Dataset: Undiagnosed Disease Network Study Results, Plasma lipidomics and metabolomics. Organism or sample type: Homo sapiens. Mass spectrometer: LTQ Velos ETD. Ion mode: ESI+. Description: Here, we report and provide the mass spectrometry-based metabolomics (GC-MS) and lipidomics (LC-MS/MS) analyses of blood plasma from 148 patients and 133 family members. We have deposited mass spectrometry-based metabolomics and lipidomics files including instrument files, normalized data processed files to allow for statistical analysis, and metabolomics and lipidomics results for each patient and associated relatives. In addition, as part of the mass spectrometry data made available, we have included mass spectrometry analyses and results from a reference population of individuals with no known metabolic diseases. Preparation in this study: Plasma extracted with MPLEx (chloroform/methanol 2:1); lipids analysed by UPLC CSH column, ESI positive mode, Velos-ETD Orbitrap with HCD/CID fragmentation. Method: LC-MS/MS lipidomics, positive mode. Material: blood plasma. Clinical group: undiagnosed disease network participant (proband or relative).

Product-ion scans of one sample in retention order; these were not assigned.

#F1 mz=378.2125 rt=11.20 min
top: 360.365,361.275
high: 99.096,113.078,115.048,123.093,157.198,248.110,343.197,359.432
mid: 142.170,266.147,290.052,318.131

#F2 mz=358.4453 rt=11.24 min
top: 358.440
low: 341.263

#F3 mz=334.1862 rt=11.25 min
top: 316.149,317.227
high: 99.108,109.032,113.109,115.023,123.140,149.071,157.132,167.157,169.134,171.156,299.188
mid: 274.206

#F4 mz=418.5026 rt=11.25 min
top: 376.456
high: 358.843,377.459
mid: 97.065,99.044,113.059,123.080
low: 98.975,115.075,252.725,273.829,359.847

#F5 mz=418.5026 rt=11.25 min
top: 358.437
high: 359.441,401.216
mid: 376.364,377.454,400.331
low: 360.819,383.298

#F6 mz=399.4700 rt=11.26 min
top: 199.073
high: 143.010,299.162
mid: 98.984,101.096,123.042,137.058,181.084,183.063,195.099,209.078,267.121,311.148,381.315

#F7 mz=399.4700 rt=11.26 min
top: 299.133
mid: 199.057,311.198,339.165,381.264
low: 225.094,255.178,267.093,269.146,353.323,382.202

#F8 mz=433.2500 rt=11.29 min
top: 415.272,416.288
mid: 99.116,312.348,313.309,321.072,345.269,373.189,375.239,387.369,389.351,397.295,398.335,425.059

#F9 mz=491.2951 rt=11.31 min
top: 473.411
high: 403.359,431.334,433.320,447.289,472.655,474.299
mid: 361.327,377.274,391.247,417.288,429.338,445.410,456.345

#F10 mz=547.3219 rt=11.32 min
top: 529.469
high: 417.251,528.599,530.309
mid: 295.207,447.318,459.381,471.304,487.378,488.550,489.327,503.433,511.459,512.368

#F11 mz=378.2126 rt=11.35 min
top: 99.029,360.293,361.154
high: 96.969,101.092,111.107,113.085,115.035,123.082,141.036,157.091,248.181,342.037,343.169

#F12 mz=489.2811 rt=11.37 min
top: 471.374
high: 377.198,429.277,472.329,480.860
mid: 317.078,359.244,401.209,431.382,433.149,443.318,445.223,453.382,454.290

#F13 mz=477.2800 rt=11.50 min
top: 477.275
high: 445.338,459.322,460.243
mid: 389.298,403.197,417.309,419.215,433.325,441.409,458.360
low: 347.315,377.281,431.354

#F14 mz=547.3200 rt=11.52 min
top: 529.465
high: 528.519,530.303
mid: 417.241,445.118,459.157,487.400,489.271,503.370,511.478,512.250,538.506
low: 447.369,485.412

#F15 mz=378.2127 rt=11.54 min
top: 360.205,361.243
high: 97.047,101.129,113.005,115.128,123.107,141.069,248.220,318.215
mid: 111.112,142.149,155.151,290.319

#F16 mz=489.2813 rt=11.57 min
top: 377.056,471.366
high: 317.032,429.284,472.224,480.794
mid: 359.057,401.287,427.440,431.345,445.422,453.332,454.249,470.346

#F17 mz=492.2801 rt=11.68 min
top: 474.477,475.293
high: 111.148,123.090,362.283,432.213,457.298,473.495
mid: 113.138,157.057,434.319,439.402,446.251,456.383

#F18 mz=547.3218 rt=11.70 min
top: 529.534
high: 528.602,530.375
mid: 417.262,459.360,487.342,489.300,511.466,512.371
low: 373.346,415.329,447.336,470.422,503.376

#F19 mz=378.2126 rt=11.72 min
top: 99.062,360.368,361.233
high: 97.130,101.048,113.065,115.097,123.153,157.201,248.194,318.214,343.159,359.716
mid: 290.255

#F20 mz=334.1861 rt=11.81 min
top: 316.236,317.208
high: 101.064,113.133,115.109,149.070,169.077,171.134
mid: 99.060,111.112,123.079,157.005,167.094,299.260

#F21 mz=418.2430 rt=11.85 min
top: 360.839
low: 153.054,335.830

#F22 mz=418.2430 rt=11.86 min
top: 401.294
high: 331.283,359.185,361.110,363.215,402.209
mid: 123.084,127.136,195.156,275.083,373.229,375.277,383.307,384.213

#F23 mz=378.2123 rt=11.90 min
top: 360.315,361.313
high: 101.069,113.114,115.103,141.141,157.148,248.170,359.378
mid: 142.148,155.204,231.126,336.299,342.653

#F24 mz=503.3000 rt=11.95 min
top: 485.424,486.327
high: 443.247,445.287
mid: 313.190,371.238,373.250,389.259,415.210,457.230,459.202,467.414,468.309,494.856

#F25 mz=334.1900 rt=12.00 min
top: 316.190,317.235
high: 97.044,99.130,101.122,113.016,115.088,149.002,157.086,169.164,171.165,299.206
mid: 204.136,274.192

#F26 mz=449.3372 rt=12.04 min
top: 431.331,449.340
high: 432.256
mid: 319.303,335.171,361.281,389.353,391.348,413.347
low: 277.181,291.228,349.192,403.357,414.295

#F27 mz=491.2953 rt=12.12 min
top: 474.389,475.239
high: 113.110,123.018,157.036,362.289,432.235,434.320,457.258,473.555,483.795
mid: 425.317,446.414,447.396

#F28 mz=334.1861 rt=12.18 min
top: 316.200,317.172
high: 97.124,101.041,169.127,171.157,299.113
mid: 127.012,141.117,149.113,157.188,187.173,204.230,274.242

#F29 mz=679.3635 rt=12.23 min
top: 661.443,662.547
high: 335.264,401.309,435.275,449.342,491.317,519.418,533.382,549.398,619.354,621.449
mid: 403.337,591.454

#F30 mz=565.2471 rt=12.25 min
top: 509.187
high: 335.199
mid: 241.240,271.230,279.143,453.140
low: 215.161,509.836

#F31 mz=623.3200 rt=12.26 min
top: 434.158,623.317
high: 433.154
mid: 147.117,244.997,377.091,378.095,435.160
low: 148.120,189.164,295.109,296.113,321.029,566.249

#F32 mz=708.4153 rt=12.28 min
top: 621.316,708.424
high: 492.320,649.496,673.316,690.446,691.512
mid: 314.828,415.175,546.577,577.475,578.522,594.349,622.350

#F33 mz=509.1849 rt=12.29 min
top: 453.097,509.192
mid: 223.071,279.096,397.054

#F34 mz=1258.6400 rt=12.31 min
top: 638.479,1184.452
high: 573.665,623.790,633.338,700.598,917.507,980.762,1070.052,1156.381,1169.461,1200.694,1223.449,1229.238

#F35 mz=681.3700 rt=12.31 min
top: 622.401
high: 621.406,663.231,672.736
mid: 262.218,500.579,549.221,551.531,581.529,593.331,623.391,635.414,639.430,664.360

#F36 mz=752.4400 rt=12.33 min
top: 621.434,622.419,734.517,735.550
high: 434.331,464.477,636.648,662.501,664.511,677.403,699.849,706.564,717.632,733.651

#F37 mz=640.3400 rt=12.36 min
top: 623.572
high: 584.347
mid: 283.334,433.296,434.155,582.518,605.520,622.455
low: 387.094,388.196,468.336,566.257,580.491,608.357

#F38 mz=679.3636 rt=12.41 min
top: 621.421,661.762,662.615
high: 256.272,361.253,475.345,563.416,581.406,591.472,617.721,620.180,643.604,652.811,660.765

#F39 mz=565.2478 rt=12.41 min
top: 509.220
high: 335.183
mid: 215.161,271.189,279.101,453.182
low: 241.222,509.888,547.481

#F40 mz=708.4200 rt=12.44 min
top: 708.428
high: 621.485,648.699,690.450,691.506
mid: 215.067,404.387,406.442,578.461,646.427,649.490,650.434,655.663,673.357

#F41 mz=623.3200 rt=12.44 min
top: 434.157,623.317
high: 433.154,435.160
mid: 147.117,148.120,244.997,377.091,378.095
low: 189.164,295.108,321.030,510.184,566.249

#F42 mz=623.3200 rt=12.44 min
top: 567.274,623.313
high: 510.256,511.222,566.365
mid: 241.179,242.206,271.175,272.174,273.194,335.178,336.200,337.205,434.174

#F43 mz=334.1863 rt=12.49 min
top: 316.207,317.109
high: 97.135,101.127,109.118,113.017,115.082,149.148,157.180,169.168,171.111,204.185,215.142,299.188

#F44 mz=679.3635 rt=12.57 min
top: 549.404,661.487,662.544
high: 591.465,619.454,621.557
mid: 407.296,435.379,491.310,493.266,533.288,603.436,620.784,660.522

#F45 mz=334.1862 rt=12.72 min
top: 316.358,317.284
high: 99.133,101.115,113.149,141.081,149.146,157.166,167.197,169.167,171.140,299.284
mid: 139.122,204.237

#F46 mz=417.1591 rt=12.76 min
top: 417.165
high: 361.079
mid: 279.111,305.031,335.161
low: 147.057,165.109,210.981,215.121,223.012,228.998,271.196,399.310,400.213

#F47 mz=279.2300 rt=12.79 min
top: 261.185
high: 137.164,167.067,223.247,243.208
mid: 95.117,109.080,123.102,151.113,181.171,195.104,209.119,221.131,233.194

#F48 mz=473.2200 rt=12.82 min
top: 417.159,473.222
mid: 117.010,147.021,165.031,229.002,361.096,361.192,417.223
low: 147.117,210.993,267.123,305.035,341.159

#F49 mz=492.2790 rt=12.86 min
top: 362.249,474.407,475.293
high: 113.149,123.160,157.094,248.252,432.292,433.166,447.509,456.146,457.276,473.564,483.685

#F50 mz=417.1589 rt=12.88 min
top: 417.164
high: 335.153,361.054
mid: 279.090,305.006
low: 147.000,165.041,211.042,215.121,223.025,229.025,271.103,399.223,400.286

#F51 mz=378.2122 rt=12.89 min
top: 360.308,361.178,378.216
high: 99.100,113.135,115.133
mid: 97.111,101.082,123.048,141.155,157.166,248.161,318.303,343.317

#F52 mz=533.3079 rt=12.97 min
top: 515.454,524.998
high: 403.267,473.282,475.391,497.521,514.704,516.338
mid: 343.232,415.721,431.331,445.340,457.413,498.288

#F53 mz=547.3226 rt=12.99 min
top: 529.428
high: 417.293,459.289,487.398,528.546,530.343
mid: 345.182,363.268,473.285,488.712,489.355,503.339,511.488,512.348

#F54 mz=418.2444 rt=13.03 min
top: 360.839
high: 149.023
mid: 95.084,99.044,109.101,123.080
low: 121.101,129.905,181.204,199.959,248.037,263.127,307.108,408.486

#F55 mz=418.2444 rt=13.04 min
top: 127.141,275.212,293.188,401.334
high: 85.112,359.217,363.297,402.302
mid: 71.038,148.951,289.271,331.301,383.343,400.419

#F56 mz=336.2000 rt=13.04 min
top: 97.065,123.080,164.107,222.148,318.209,318.237
high: 114.052,132.163,231.927,264.151,271.166,286.258,318.162

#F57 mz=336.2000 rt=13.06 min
top: 318.341
high: 276.172,319.264
mid: 101.133,113.122,115.062,123.125,248.298,249.314,278.229,280.219,294.208,301.184,302.136

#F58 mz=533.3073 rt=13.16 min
top: 515.468
high: 403.288,473.276,475.188,497.415,514.792,516.344,524.899
mid: 327.201,445.421,457.369,471.532,487.430,489.393

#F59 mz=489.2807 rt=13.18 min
top: 471.387,472.280,480.875
high: 317.111,377.132,429.261,431.312,470.659
mid: 359.146,401.307,433.288,443.350,445.340,453.554

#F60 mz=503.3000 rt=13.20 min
top: 485.396,486.316
high: 443.361,445.296
mid: 311.157,371.242,373.166,415.328,457.398,459.190,467.501,468.342,484.434,494.770

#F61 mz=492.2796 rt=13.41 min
top: 474.400,475.248
high: 123.087,157.143,270.264,362.236,432.267,447.443,457.259,473.446
mid: 113.105,434.277,456.490,483.489

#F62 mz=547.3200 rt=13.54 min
top: 529.414,530.313
high: 417.262,487.287,489.357,503.355,528.590,538.585
mid: 305.194,447.353,459.341,473.317,501.327,512.418

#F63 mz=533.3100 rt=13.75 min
top: 515.390
high: 403.357,473.410,475.264,516.360,524.849
mid: 405.355,445.435,457.347,471.343,474.163,497.510,498.501,525.461

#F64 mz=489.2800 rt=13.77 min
top: 471.267,480.770
high: 377.189,401.211,429.227,431.385,472.269
mid: 317.127,359.238,427.246,443.503,445.349,453.400,454.265

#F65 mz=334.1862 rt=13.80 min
top: 316.210,317.224
high: 97.074,99.079,101.048,109.104,115.098,148.981,157.128,169.173,171.082,215.213,274.274,299.190

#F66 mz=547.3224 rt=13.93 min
top: 529.457
high: 417.223,487.374,489.294,528.723,530.381
mid: 343.177,459.263,473.369,485.461,501.318,503.376,511.389,512.356

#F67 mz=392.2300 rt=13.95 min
top: 149.016,149.948,280.109,374.241,375.090
high: 71.104,166.987,279.001,357.255
mid: 99.091,157.102,167.996,262.118,332.146

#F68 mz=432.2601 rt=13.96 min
top: 415.267,416.291
high: 275.187,289.162,293.254,307.057,373.262,397.299
mid: 99.044,303.187,321.041,375.291,398.360,424.452

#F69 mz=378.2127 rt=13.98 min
top: 97.087,99.017,360.293,361.165
high: 111.143,113.082,115.079,123.077,142.104,156.973,231.120,248.203,318.297,343.146

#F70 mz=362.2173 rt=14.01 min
top: 345.165
high: 99.029,344.287
mid: 97.107,101.061,111.116,113.081,115.082,123.083,157.065,231.200,232.159,271.260,299.206

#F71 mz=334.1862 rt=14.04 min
top: 316.294,317.220
high: 97.087,99.075,101.115,157.062,169.143,171.164,215.112,274.207
mid: 113.098,115.153,276.296,299.154

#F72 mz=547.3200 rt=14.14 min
top: 529.487,530.442
high: 417.243,487.324,489.337,528.779
mid: 305.232,357.195,435.268,459.364,501.396,503.237,511.661,538.773

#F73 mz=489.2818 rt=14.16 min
top: 471.314,472.218,480.793
high: 317.145,327.289,328.352,377.152,453.442
mid: 359.219,401.306,429.333,431.346,433.336,445.131

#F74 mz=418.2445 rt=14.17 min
top: 127.072,275.138,401.376
high: 149.001,293.154,359.191,363.359,402.219
mid: 261.188,289.238,321.203,361.185,375.243,383.383

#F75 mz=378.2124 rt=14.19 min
top: 99.049,113.084,360.210,361.180
high: 97.074,111.146,115.071,123.041,141.091,157.056,231.247,248.081,318.223,343.192

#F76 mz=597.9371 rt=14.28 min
top: 537.836,581.409
high: 327.162,467.321,579.351,580.330
mid: 295.262,311.207,353.139,371.347,509.339,521.141,539.204,563.429

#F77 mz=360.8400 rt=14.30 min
top: 343.298
high: 301.141,342.348,344.199
mid: 153.173,163.188,205.145,235.199,259.190,285.130,304.976,317.228,319.272,325.311

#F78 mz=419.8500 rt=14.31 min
top: 275.145,401.319,402.345,403.162
high: 99.106,123.113,127.130,157.078,293.162,307.195,359.229,362.028,385.164
mid: 361.135

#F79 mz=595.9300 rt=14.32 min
top: 123.041,363.174,457.352
high: 145.084,252.128,267.115,291.076,307.157,309.136,309.166,309.286,351.178,482.020,539.305

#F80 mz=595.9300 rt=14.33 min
top: 535.866
mid: 465.257,537.449,539.380,577.420,578.450,579.580
low: 351.346,407.398,409.415,481.389,507.349,534.707,536.674

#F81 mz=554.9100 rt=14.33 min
top: 123.042,133.086,181.084,195.100
high: 137.057,177.111,223.093,237.109,253.145,267.121,281.141,311.143,367.176,423.198

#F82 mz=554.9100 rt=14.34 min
top: 537.494
high: 425.214,495.289,536.364,546.929
mid: 253.079,309.172,311.221,367.186,424.309,494.460,497.276,519.368,538.443

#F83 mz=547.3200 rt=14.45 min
top: 529.453
high: 417.235,487.143,528.501,530.345
mid: 262.240,415.030,459.293,470.267,471.253,489.180,503.291,511.363,512.350

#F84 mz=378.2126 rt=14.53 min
top: 99.024,360.322,361.216
high: 97.083,101.094,113.007,115.100,123.155,137.168,141.098,157.078,248.170,290.351,318.180

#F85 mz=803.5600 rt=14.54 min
top: 219.175,220.178
high: 221.181
low: 184.073,203.144

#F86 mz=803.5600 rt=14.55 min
top: 219.149,220.119,786.495
high: 221.118,785.599
mid: 203.218,561.326,729.627,730.453
low: 204.161,562.233,617.571,728.825,784.309

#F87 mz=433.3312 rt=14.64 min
top: 127.089,141.097,275.046,289.075,433.335
high: 85.117,99.081,293.201,307.175,415.286,416.275
mid: 149.078,373.252,375.212

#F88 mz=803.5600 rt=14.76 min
top: 184.073
high: 181.084,219.174,220.177
mid: 123.041,185.077,195.100,208.960,340.233,347.100,358.717,624.441,705.029,778.920

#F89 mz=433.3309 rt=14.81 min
top: 127.100,275.136,289.091,433.335
high: 85.103,293.241,307.245,415.348,416.292
mid: 149.091,321.018,373.179,375.295,397.328

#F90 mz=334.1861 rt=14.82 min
top: 316.247,317.217
high: 99.080,101.073,113.076,115.116,141.186,149.095,157.146,167.102,169.174,171.041,215.220,274.167

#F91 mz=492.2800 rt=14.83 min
top: 474.406,475.341
high: 113.085,123.031,157.102,362.263,432.326,446.204,447.470,457.189,473.520,484.066
mid: 248.142,456.152
